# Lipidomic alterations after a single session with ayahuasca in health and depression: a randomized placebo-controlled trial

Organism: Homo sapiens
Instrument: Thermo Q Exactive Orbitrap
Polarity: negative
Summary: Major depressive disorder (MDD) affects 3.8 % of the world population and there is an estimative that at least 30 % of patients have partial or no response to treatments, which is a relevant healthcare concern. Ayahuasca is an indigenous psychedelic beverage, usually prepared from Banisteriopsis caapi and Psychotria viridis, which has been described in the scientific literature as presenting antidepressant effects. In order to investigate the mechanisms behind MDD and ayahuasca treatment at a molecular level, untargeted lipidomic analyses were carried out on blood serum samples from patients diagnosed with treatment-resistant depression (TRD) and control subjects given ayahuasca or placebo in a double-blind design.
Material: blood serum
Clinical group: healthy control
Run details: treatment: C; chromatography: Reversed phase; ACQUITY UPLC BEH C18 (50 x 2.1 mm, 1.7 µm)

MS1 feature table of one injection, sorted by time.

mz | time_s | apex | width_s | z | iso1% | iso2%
756.568 | 675 | 3.9e5 | 16 | - | - | -
216.994 | 675 | 3.2e5 | 4 | - | - | -
302.999 | 675 | 3.0e5 | 6 | - | - | -
457.245 | 675 | 2.9e5 | 5 | - | - | -
962.554 | 676 | 4.9e5 | 13 | - | - | -
871.592 | 676 | 4.7e5 | 11 | 1 | 61 | -
1007.633 | 676 | 3.0e5 | 7 | - | - | -
748.585 | 676 | 2.6e5 | 12 | - | - | -
999.863 | 677 | 3.6e5 | 13 | - | - | -
475.175 | 677 | 2.4e5 | 4 | - | - | -
469.158 | 677 | 2.4e5 | 4 | - | - | -
394.174 | 678 | 3.7e5 | 7 | - | - | -
873.588 | 678 | 3.5e5 | 8 | - | - | -
835.616 | 678 | 3.5e5 | 6 | - | - | -
1111.569 | 678 | 3.2e5 | 13 | - | - | -
385.223 | 678 | 2.3e5 | 7 | - | - | -
171.066 | 678 | 2.0e5 | 4 | - | - | -
1075.593 | 679 | 4.6e5 | 13 | 1 | 69 | -
521.530 | 679 | 3.8e5 | 14 | - | - | -
253.143 | 679 | 2.6e5 | 6 | - | - | -
383.280 | 679 | 2.6e5 | 4 | - | - | -
789.629 | 679 | 2.5e5 | 8 | - | - | -
847.652 | 679 | 4.3e5 | 22 | - | - | -
362.982 | 679 | 4.2e5 | 112 | - | - | -
141.011 | 679 | 3.7e5 | 23 | - | - | -
417.249 | 679 | 3.1e5 | 6 | - | - | -
217.088 | 679 | 2.1e5 | 6 | - | - | -
375.239 | 680 | 3.4e5 | 23 | - | - | -
494.341 | 680 | 2.4e5 | 14 | - | - | -
491.249 | 680 | 1.8e5 | 6 | - | - | -
981.604 | 681 | 4.1e5 | 8 | - | - | -
280.979 | 681 | 3.6e5 | 57 | - | - | -
1000.865 | 681 | 2.8e5 | 7 | - | - | -
102.851 | 681 | 2.8e5 | 8 | - | - | -
700.618 | 681 | 4.3e5 | 16 | - | - | -
469.029 | 681 | 3.6e5 | 56 | - | - | -
327.191 | 681 | 3.3e5 | 11 | - | - | -
489.191 | 681 | 3.3e5 | 13 | - | - | -
302.999 | 681 | 3.1e5 | 27 | - | - | -
284.031 | 681 | 3.0e5 | 15 | - | - | -
306.027 | 681 | 2.5e5 | 13 | - | - | -
301.011 | 682 | 2.6e5 | 4 | - | - | -
287.045 | 683 | 2.8e5 | 24 | - | - | -
127.040 | 683 | 2.8e5 | 14 | - | - | -
198.976 | 683 | 2.5e5 | 27 | - | - | -
200.174 | 683 | 2.5e5 | 4 | - | - | -
194.989 | 683 | 2.2e5 | 13 | - | - | -
807.622 | 683 | 3.9e5 | 14 | - | - | -
476.984 | 683 | 2.5e5 | 7 | - | - | -
592.281 | 683 | 2.5e5 | 14 | - | - | -
489.248 | 683 | 2.0e5 | 7 | - | - | -
341.223 | 684 | 2.6e5 | 13 | - | - | -
355.011 | 684 | 2.5e5 | 6 | - | - | -
341.137 | 685 | 2.8e5 | 3 | - | - | -
141.012 | 685 | 2.6e5 | 12 | - | - | -
401.254 | 685 | 2.5e5 | 11 | - | - | -
171.066 | 686 | 2.7e5 | 6 | - | - | -
495.225 | 686 | 2.4e5 | 6 | - | - | -
337.205 | 686 | 2.0e5 | 8 | - | - | -
356.975 | 686 | 1.9e5 | 8 | - | - | -
885.901 | 686 | 4.1e5 | 9 | 1 | 61 | -
447.271 | 686 | 3.5e5 | 33 | - | - | -
391.198 | 686 | 3.2e5 | 37 | - | - | -
484.313 | 686 | 2.5e5 | 3 | - | - | -
135.045 | 686 | 2.1e5 | 4 | - | - | -
535.546 | 687 | 3.3e5 | 18 | - | - | -
209.067 | 687 | 2.8e5 | 4 | - | - | -
285.026 | 687 | 2.7e5 | 5 | - | - | -
315.254 | 687 | 2.5e5 | 6 | - | - | -
197.963 | 687 | 2.3e5 | 9 | - | - | -
170.911 | 687 | 2.1e5 | 6 | - | - | -
501.271 | 687 | 2.1e5 | 8 | - | - | -
165.067 | 687 | 1.8e5 | 6 | - | - | -
173.004 | 688 | 4.3e5 | 40 | - | - | -
188.035 | 688 | 2.7e5 | 18 | - | - | -
202.997 | 688 | 2.4e5 | 9 | - | - | -
377.218 | 689 | 2.6e5 | 6 | - | - | -
447.224 | 689 | 2.2e5 | 6 | - | - | -
519.149 | 689 | 2.1e5 | 4 | - | - | -
283.228 | 689 | 1.9e5 | 10 | - | - | -
321.156 | 690 | 2.4e5 | 14 | - | - | -
550.565 | 690 | 2.2e5 | 3 | - | - | -
137.061 | 690 | 2.1e5 | 6 | - | - | -
927.948 | 691 | 3.0e5 | 6 | - | - | -
208.016 | 691 | 2.3e5 | 13 | - | - | -
125.995 | 691 | 2.3e5 | 14 | - | - | -
394.271 | 691 | 2.8e5 | 11 | - | - | -
266.152 | 691 | 2.8e5 | 18 | - | - | -
494.224 | 691 | 2.1e5 | 4 | - | - | -
267.233 | 691 | 1.9e5 | 4 | - | - | -
143.035 | 692 | 3.0e5 | 8 | - | - | -
369.128 | 692 | 2.7e5 | 7 | - | - | -
467.374 | 692 | 2.5e5 | 10 | - | - | -
419.240 | 692 | 2.5e5 | 6 | - | - | -
283.118 | 692 | 2.4e5 | 8 | - | - | -
423.421 | 692 | 2.3e5 | 21 | - | - | -
327.218 | 692 | 2.1e5 | 3 | - | - | -
552.266 | 692 | 1.8e5 | 6 | - | - | -
343.249 | 693 | 1.8e5 | 4 | - | - | -
745.781 | 693 | 4.5e5 | 9 | 1 | 70 | -
969.994 | 693 | 3.0e5 | 4 | - | - | -
387.275 | 693 | 2.6e5 | 5 | - | - | -
343.140 | 693 | 2.5e5 | 8 | - | - | -
396.147 | 693 | 2.4e5 | 13 | - | - | -
149.061 | 693 | 2.4e5 | 6 | - | - | -
329.197 | 693 | 2.4e5 | 8 | - | - | -
471.260 | 693 | 2.3e5 | 4 | - | - | -
209.067 | 693 | 2.2e5 | 11 | - | - | -
465.987 | 693 | 2.1e5 | 7 | - | - | -
156.981 | 693 | 2.1e5 | 10 | - | - | -
464.016 | 694 | 2.6e5 | 11 | - | - | -
760.799 | 694 | 2.5e5 | 6 | - | - | -
668.603 | 694 | 1.9e5 | 4 | - | - | -
509.353 | 696 | 3.8e5 | 22 | - | - | -
211.134 | 696 | 3.3e5 | 33 | - | - | -
461.276 | 696 | 3.1e5 | 51 | - | - | -
357.228 | 696 | 2.6e5 | 10 | - | - | -
577.593 | 696 | 3.6e5 | 15 | - | - | -
406.289 | 696 | 3.1e5 | 8 | - | - | -
359.244 | 696 | 2.6e5 | 6 | - | - | -
171.066 | 696 | 2.4e5 | 4 | - | - | -
543.285 | 696 | 2.0e5 | 6 | - | - | -
487.255 | 697 | 3.0e5 | 32 | - | - | -
483.174 | 697 | 2.7e5 | 8 | - | - | -
501.307 | 697 | 2.5e5 | 9 | - | - | -
150.002 | 697 | 2.2e5 | 9 | - | - | -
759.796 | 698 | 4.7e5 | 6 | - | - | -
475.291 | 698 | 3.3e5 | 28 | - | - | -
108.997 | 698 | 3.0e5 | 8 | - | - | -
255.160 | 698 | 3.0e5 | 18 | - | - | -
1090.832 | 698 | 2.9e5 | 3 | - | - | -
335.127 | 698 | 2.8e5 | 15 | - | - | -
1163.894 | 698 | 2.8e5 | 18 | - | - | -
341.223 | 698 | 2.8e5 | 3 | - | - | -
432.951 | 698 | 2.5e5 | 17 | - | - | -
311.127 | 698 | 2.3e5 | 4 | - | - | -
397.162 | 698 | 2.3e5 | 6 | - | - | -
337.206 | 698 | 2.2e5 | 6 | - | - | -
397.224 | 698 | 2.1e5 | 7 | - | - | -
787.827 | 698 | 4.3e5 | 7 | 1 | 50 | -
457.245 | 698 | 3.8e5 | 38 | - | - | -
644.558 | 698 | 3.1e5 | 14 | - | - | -
591.608 | 698 | 2.7e5 | 11 | - | - | -
519.149 | 698 | 2.5e5 | 6 | - | - | -
311.150 | 698 | 2.4e5 | 7 | - | - | -
297.207 | 698 | 1.9e5 | 7 | - | - | -
382.341 | 699 | 2.7e5 | 21 | - | - | -
170.911 | 699 | 2.6e5 | 11 | - | - | -
319.140 | 699 | 2.5e5 | 13 | - | - | -
353.270 | 699 | 2.1e5 | 6 | - | - | -
194.989 | 699 | 2.0e5 | 5 | - | - | -
395.183 | 699 | 1.8e5 | 7 | - | - | -
549.525 | 700 | 4.6e5 | 84 | - | - | -
662.551 | 700 | 3.5e5 | 9 | - | - | -
198.114 | 700 | 3.4e5 | 11 | - | - | -
459.224 | 700 | 2.7e5 | 18 | - | - | -
478.230 | 700 | 2.7e5 | 11 | - | - | -
441.018 | 700 | 2.5e5 | 11 | - | - | -
425.364 | 700 | 2.4e5 | 3 | - | - | -
377.967 | 700 | 2.4e5 | 8 | - | - | -
413.254 | 700 | 2.2e5 | 6 | - | - | -
380.158 | 700 | 2.0e5 | 8 | - | - | -
473.282 | 701 | 5.0e5 | 6 | - | - | -
591.318 | 701 | 3.7e5 | 50 | - | - | -
561.289 | 701 | 2.8e5 | 4 | - | - | -
450.198 | 701 | 2.5e5 | 20 | - | - | -
387.239 | 701 | 2.4e5 | 9 | - | - | -
321.111 | 701 | 2.2e5 | 14 | - | - | -
419.228 | 701 | 4.7e5 | 51 | - | - | -
165.067 | 701 | 2.4e5 | 4 | - | - | -
491.286 | 701 | 2.3e5 | 9 | - | - | -
801.843 | 702 | 3.7e5 | 9 | - | - | -
276.959 | 702 | 3.4e5 | 60 | - | - | -
396.147 | 702 | 3.1e5 | 14 | - | - | -
391.306 | 702 | 2.6e5 | 5 | - | - | -
438.198 | 702 | 2.6e5 | 6 | - | - | -
159.103 | 702 | 2.4e5 | 13 | - | - | -
241.181 | 703 | 4.0e5 | 106 | - | - | -
158.127 | 703 | 3.9e5 | 62 | - | - | -
285.026 | 703 | 3.0e5 | 16 | - | - | -
477.325 | 703 | 2.7e5 | 14 | - | - | -
297.135 | 703 | 2.7e5 | 44 | - | - | -
343.140 | 703 | 2.5e5 | 5 | - | - | -
536.272 | 703 | 2.5e5 | 6 | - | - | -
126.905 | 703 | 2.4e5 | 6 | - | - | -
561.327 | 703 | 5.1e5 | 63 | - | - | -
467.206 | 703 | 4.2e5 | 11 | - | - | -
1164.896 | 703 | 3.3e5 | 14 | - | - | -
501.271 | 703 | 3.0e5 | 14 | - | - | -
511.330 | 703 | 2.8e5 | 6 | - | - | -
325.165 | 703 | 2.4e5 | 8 | - | - | -
195.103 | 703 | 2.4e5 | 12 | - | - | -
466.434 | 703 | 2.2e5 | 11 | - | - | -
459.296 | 703 | 2.1e5 | 6 | - | - | -
144.111 | 704 | 1.9e5 | 7 | - | - | -
415.197 | 705 | 4.0e5 | 90 | - | - | -
829.874 | 705 | 3.9e5 | 4 | - | - | -
125.995 | 705 | 3.1e5 | 16 | - | - | -
135.045 | 705 | 2.7e5 | 15 | - | - | -
533.296 | 705 | 2.6e5 | 4 | - | - | -
